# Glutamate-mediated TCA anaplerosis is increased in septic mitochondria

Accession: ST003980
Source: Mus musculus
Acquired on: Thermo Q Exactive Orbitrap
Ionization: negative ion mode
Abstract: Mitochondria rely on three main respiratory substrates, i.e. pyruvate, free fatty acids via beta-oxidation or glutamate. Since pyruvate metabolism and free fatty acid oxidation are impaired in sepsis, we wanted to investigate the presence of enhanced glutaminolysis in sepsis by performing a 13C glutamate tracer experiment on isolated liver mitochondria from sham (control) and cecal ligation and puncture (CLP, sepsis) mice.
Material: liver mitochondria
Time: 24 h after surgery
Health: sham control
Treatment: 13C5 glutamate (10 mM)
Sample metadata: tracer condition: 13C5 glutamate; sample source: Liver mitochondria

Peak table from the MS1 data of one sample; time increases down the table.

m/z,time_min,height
885.545,33.29,4.2e6
722.513,33.29,2.5e6
798.563,33.29,2.3e6
747.517,33.29,1.3e6
846.562,33.29,7.1e5
503.299,33.29,6.1e5
825.582,33.29,5.8e5
295.229,33.29,3.4e5
70.393,33.29,3.3e5
100.934,33.29,2.6e5
1039.803,33.29,2.2e5
895.149,33.29,2.0e5
654.410,33.29,1.9e5
581.456,33.30,3.0e6
1036.785,33.30,5.3e5
315.210,33.30,5.2e5
982.795,33.30,2.1e5
863.596,33.30,2.0e5
845.586,33.30,1.9e5
280.245,33.31,7.1e5
277.879,33.31,4.8e5
280.597,33.31,4.5e5
347.221,33.31,3.9e5
282.241,33.31,3.4e5
438.360,33.31,2.6e5
765.525,33.31,2.4e5
367.245,33.31,2.1e5
743.541,33.31,1.9e5
812.532,33.32,5.5e5
280.600,33.32,4.2e5
724.517,33.32,2.6e5
684.550,33.32,2.3e5
298.157,33.32,1.9e5
725.593,33.33,2.3e6
886.549,33.33,2.3e6
611.509,33.33,1.9e6
103.040,33.33,1.3e6
582.460,33.33,1.2e6
1038.800,33.33,3.5e5
738.507,33.33,2.3e5
695.485,33.33,2.3e5
788.532,33.33,2.2e5
625.524,33.34,1.4e6
820.748,33.34,5.2e5
935.656,33.34,4.3e5
981.793,33.34,3.6e5
691.398,33.34,2.4e5
508.351,33.34,2.3e5
663.458,33.34,2.0e5
279.279,33.35,2.4e5
767.541,33.35,2.2e5
655.422,33.36,1.8e6
824.579,33.36,1.1e6
280.159,33.36,7.6e5
683.547,33.36,3.2e5
333.206,33.36,2.2e5
363.243,33.36,2.0e5
748.521,33.37,5.5e5
443.240,33.37,4.6e5
677.620,33.38,8.5e5
364.211,33.38,2.6e5
433.358,33.38,2.4e5
458.406,33.38,4.4e5
915.526,33.41,1.7e6
749.528,33.41,1.9e5
526.460,33.43,4.0e5
671.268,33.43,3.6e5
869.607,33.43,2.1e5
698.286,33.44,6.9e5
77.260,33.44,3.5e5
681.296,33.44,2.6e5
711.306,33.44,2.2e5
355.297,33.46,2.4e6
457.402,33.46,1.4e6
443.387,33.47,5.0e5
681.510,33.49,3.1e5
283.265,33.50,3.9e6
461.292,33.51,3.4e6
445.355,33.51,1.5e6
596.575,33.51,8.3e5
346.287,33.51,4.3e5
437.248,33.51,3.9e5
309.223,33.51,3.8e5
299.271,33.51,3.4e5
403.308,33.51,2.4e5
605.465,33.51,2.3e5
415.250,33.52,2.5e5
789.611,33.54,2.2e5
530.327,33.55,1.9e5
267.234,33.56,3.7e6
604.363,33.56,3.6e6
844.604,33.56,8.5e5
800.579,33.56,2.3e5
346.287,33.57,3.4e5
214.071,33.58,9.5e5
205.160,33.59,1.6e6
597.578,33.59,3.4e5
554.348,33.60,8.3e5
437.292,33.61,1.0e6
528.476,33.61,2.4e5
605.367,33.62,1.2e6
529.464,33.62,4.4e5
507.373,33.62,2.7e5
555.351,33.63,2.6e5
339.234,33.63,2.4e5
349.237,33.64,1.9e5
606.369,33.66,2.6e5
358.297,33.66,2.3e5
405.305,33.66,3.3e6
455.423,33.66,4.1e5
446.359,33.66,3.8e5
298.276,33.66,3.7e5
333.281,33.66,2.0e5
865.499,33.68,2.8e6
473.402,33.68,2.2e5
212.072,33.68,2.0e5
413.292,33.69,3.7e6
389.247,33.71,2.5e5
455.387,33.71,2.0e5
867.505,33.72,4.6e5
345.284,33.74,2.1e6
301.218,33.74,2.0e5
406.309,33.75,7.4e5
491.361,33.76,2.7e5
331.268,33.77,2.0e6
481.315,33.77,3.9e5
669.590,33.77,3.6e5
478.296,33.79,5.9e5
480.311,33.81,1.5e6
346.287,33.82,3.6e5
214.182,33.84,1.6e6
393.286,33.84,2.1e5
159.103,33.86,3.7e6
123.012,33.86,2.1e5
377.274,33.89,2.0e5
552.476,33.89,1.9e5
817.500,33.93,7.4e5
459.328,33.93,2.9e5
463.308,33.94,1.7e6
439.264,33.95,2.4e5
491.379,33.95,2.2e5
255.234,33.96,4.6e6
96.960,33.96,1.4e6
158.119,33.96,6.0e5
112.052,33.96,4.0e5
337.237,33.96,3.2e5
212.072,33.96,2.2e5
108.996,33.96,2.1e5
580.364,34.01,1.4e6
452.280,34.03,1.2e6
285.272,34.03,3.1e5
337.273,34.04,1.9e5
581.367,34.05,4.5e5
329.249,34.06,2.3e6
185.044,34.06,4.9e5
200.946,34.06,4.0e5
526.461,34.06,3.3e5
296.185,34.06,2.1e5
275.011,34.07,2.9e5
342.998,34.08,2.9e5
365.268,34.10,2.6e6
241.106,34.10,9.5e5
181.010,34.10,8.1e5
411.253,34.10,4.1e5
235.018,34.10,3.6e5
99.007,34.10,3.5e5
487.264,34.10,2.3e5
331.037,34.10,2.0e5
113.022,34.11,1.5e6
447.272,34.11,1.1e6
246.982,34.11,4.6e5
282.949,34.11,3.8e5
357.014,34.11,2.6e5
425.002,34.11,1.9e5
303.006,34.12,1.0e6
317.021,34.12,9.0e5
328.985,34.12,2.5e5
364.952,34.12,2.2e5
251.052,34.13,2.9e5
141.014,34.13,2.4e5
413.041,34.13,2.0e5
399.025,34.14,4.7e5
248.998,34.15,1.9e5
157.012,34.16,2.9e5
611.278,34.16,2.7e5
385.009,34.17,1.3e6
373.048,34.17,3.9e5
583.024,34.17,2.5e5
277.029,34.18,7.3e5
467.013,34.18,5.9e5
529.275,34.18,4.2e5
455.051,34.18,2.8e5
443.015,34.18,2.7e5
331.001,34.19,5.5e5
263.013,34.20,1.7e6
169.049,34.20,1.2e6
116.973,34.20,4.7e5
143.992,34.20,4.1e5
323.110,34.20,2.3e5
359.032,34.21,6.8e5
